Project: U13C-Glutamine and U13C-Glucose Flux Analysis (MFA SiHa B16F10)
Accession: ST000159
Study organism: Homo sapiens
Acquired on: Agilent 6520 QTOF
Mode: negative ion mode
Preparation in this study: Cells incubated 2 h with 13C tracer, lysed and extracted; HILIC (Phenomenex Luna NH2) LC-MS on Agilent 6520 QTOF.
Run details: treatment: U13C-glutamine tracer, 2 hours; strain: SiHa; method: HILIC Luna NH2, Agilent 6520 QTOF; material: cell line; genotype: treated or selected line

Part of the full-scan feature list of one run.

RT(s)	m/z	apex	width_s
1057	259.921	1.5e3	36
1057	157.124	1.0e3	78
1058	264.011	1.1e3	14
1058	358.877	1.0e3	15
1059	289.067	1.7e3	12
1059	286.077	1.2e3	12
1060	353.855	1.2e3	4
1060	304.168	9.9e2	34
1061	449.289	1.5e3	38
1061	236.864	1.3e3	7
1062	271.881	1.3e3	7
1063	311.093	1.4e3	9
1063	204.916	1.4e3	32
1063	168.965	1.2e3	95
1063	459.308	1.1e3	88
1064	249.019	1.8e3	15
1064	354.856	1.4e3	14
1066	233.044	1.8e3	21
1066	490.798	1.4e3	12
1066	262.061	1.1e3	6
1067	311.098	1.5e3	6
1067	236.870	1.3e3	11
1067	348.859	1.2e3	14
1069	473.288	1.2e3	18
1069	252.868	1.1e3	11
1070	176.046	3.0e3	120
1070	490.801	1.3e3	97
1070	374.859	1.2e3	28
1070	273.883	1.0e3	16
1071	330.847	1.6e3	14
1071	264.009	1.3e3	32
1071	261.128	1.1e3	90
1072	59.016	2.9e3	246
1072	414.869	2.0e3	26
1072	330.992	1.1e3	32
1072	276.878	1.0e3	36
1073	344.035	1.8e3	21
1074	233.047	1.8e3	7
1074	475.302	1.5e3	56
1074	247.048	1.4e3	17
1074	289.062	1.2e3	14
1074	291.096	1.2e3	14
1075	416.270	1.9e3	152
1077	254.902	2.2e3	29
1077	366.891	1.3e3	33
1077	358.879	1.1e3	46
1077	146.038	9.9e2	4
1078	195.907	1.2e3	19
1079	249.023	1.8e3	21
1079	311.093	1.7e3	16
1079	460.041	1.2e3	19
1080	414.869	2.1e3	29
1080	204.914	1.5e3	36
1080	193.053	1.2e3	5
1081	176.930	2.4e3	34
1081	254.900	2.1e3	11
1081	196.995	2.0e3	68
1081	330.991	1.1e3	9
1081	325.022	1.1e3	22
1082	254.960	2.1e3	85
1082	285.098	1.9e3	24
1082	236.864	1.4e3	16
1082	404.232	1.0e3	134
1083	380.909	1.5e3	11
1085	150.945	1.7e3	48
1085	211.081	1.4e3	14
1085	146.033	1.1e3	6
1086	380.905	1.3e3	33
1087	307.987	1.6e3	9
1087	461.287	1.4e3	9
1087	157.125	1.2e3	15
1088	249.019	1.7e3	10
1088	616.982	1.6e3	24
1088	607.383	1.1e3	43
1089	638.964	1.4e3	22
1089	235.182	1.1e3	60
1090	220.888	2.2e3	161
1090	275.017	1.5e3	22
1090	654.937	1.4e3	21
1090	260.918	1.3e3	50
1091	308.079	1.4e3	6
1091	983.000	1.4e3	236
1091	348.854	1.4e3	24
1091	601.006	1.0e3	20
1092	271.099	1.8e3	60
1092	461.292	1.3e3	68
1092	175.958	1.1e3	7
1092	323.029	9.9e2	16
1093	300.006	2.3e3	21
1093	742.068	2.1e3	21
1093	295.999	1.3e3	6
1093	368.810	1.0e3	24
1096	254.900	1.9e3	28
1096	192.952	1.8e3	10
1096	177.029	1.8e3	5
1097	308.838	2.2e3	53
1097	449.292	1.5e3	17
1099	298.008	1.9e3	19
1099	475.301	1.3e3	32
1099	376.985	1.0e3	13
